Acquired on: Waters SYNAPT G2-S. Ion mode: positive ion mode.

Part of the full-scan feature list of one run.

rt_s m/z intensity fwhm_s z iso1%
336 346.125 2.9e2 9 - -
336 542.555 2.5e2 10 - -
336 155.067 2.2e2 25 - -
337 127.073 2.3e2 22 - -
337 166.105 2.1e2 11 - -
338 779.145 4.7e2 7 - -
338 231.059 2.3e2 9 - -
339 530.521 3.8e2 25 - -
341 281.047 4.6e2 61 - -
341 310.166 3.4e2 6 - -
341 261.125 3.4e2 10 - -
341 430.152 2.1e2 13 - -
342 536.158 3.7e2 24 - -
342 762.215 3.5e2 10 - -
342 333.001 2.3e2 7 - -
342 305.151 2.2e2 22 - -
343 187.142 2.4e2 13 - -
344 332.183 3.1e2 12 - -
344 418.237 3.1e2 33 - -
344 295.125 2.7e2 8 - -
345 422.463 2.7e2 19 - -
345 651.555 2.4e2 13 - -
345 286.306 2.2e2 25 - -
346 413.260 2.3e2 8 - -
347 801.227 4.2e2 15 - -
347 705.118 4.1e2 40 - -
347 391.203 2.4e2 12 - -
347 503.101 2.1e2 9 - -
348 688.194 4.7e2 14 - -
348 681.571 3.2e2 7 - -
349 781.133 3.2e2 64 - -
349 346.124 2.3e2 14 - -
350 782.138 3.1e2 12 - -
350 230.136 2.2e2 12 - -
351 148.995 2.1e2 31 - -
352 346.304 3.6e2 13 - -
352 415.031 2.6e2 15 - -
353 689.188 2.7e2 22 - -
353 181.167 2.3e2 48 - -
354 304.054 2.1e2 11 - -
355 460.469 4.4e2 8 - -
357 763.206 3.8e2 12 - -
357 302.100 3.7e2 8 - -
357 651.555 3.0e2 40 - -
357 247.160 2.4e2 9 - -
357 359.234 2.2e2 12 - -
358 536.154 4.7e2 20 - -
358 312.359 3.2e2 15 - -
358 287.087 2.5e2 32 - -
358 328.352 2.4e2 38 - -
358 118.085 2.3e2 75 - -
359 355.064 5.4e2 29 - -
359 162.110 4.7e2 14 - -
359 176.873 3.6e2 19 - -
359 780.131 2.2e2 10 - -
360 623.293 2.8e2 11 - -
361 408.174 2.5e2 14 - -
362 802.233 3.4e2 6 - -
362 324.178 2.9e2 63 - -
363 341.011 3.9e2 9 - -
363 363.367 2.8e2 11 - -
364 295.127 3.3e2 5 - -
364 164.089 2.2e2 28 - -
365 613.172 3.1e2 48 - -
366 762.193 2.6e2 8 - -
366 376.097 2.5e2 7 - -
366 224.093 2.2e2 4 - -
366 334.132 2.1e2 41 - -
367 415.030 3.5e2 43 - -
367 424.192 2.6e2 9 - -
368 339.368 3.9e2 8 - -
368 687.201 3.8e2 9 - -
368 194.076 3.2e2 15 - -
368 168.044 3.1e2 28 - -
368 304.057 2.3e2 26 - -
368 538.155 2.2e2 17 - -
369 306.302 2.9e2 13 - -
369 500.474 2.3e2 31 - -
369 408.355 2.3e2 15 - -
370 691.586 3.2e2 40 - -
370 764.628 2.9e2 36 - -
370 225.141 2.8e2 9 - -
370 792.658 2.7e2 22 - -
370 332.350 2.2e2 31 - -
370 407.330 2.2e2 7 - -
371 149.023 4.9e2 8 - -
371 324.179 3.0e2 26 - -
371 129.099 2.8e2 14 - -
373 310.159 3.5e2 8 - -
373 312.357 3.4e2 5 - -
373 152.069 2.9e2 13 - -
373 350.105 2.3e2 44 - -
374 338.157 2.4e2 9 - -
374 366.401 2.3e2 9 - -
374 332.184 2.3e2 9 - -
374 681.558 2.2e2 8 - -
375 430.155 2.8e2 32 - -
376 187.140 2.2e2 13 - -
379 366.403 3.6e2 19 - -
380 613.167 2.8e2 9 - -
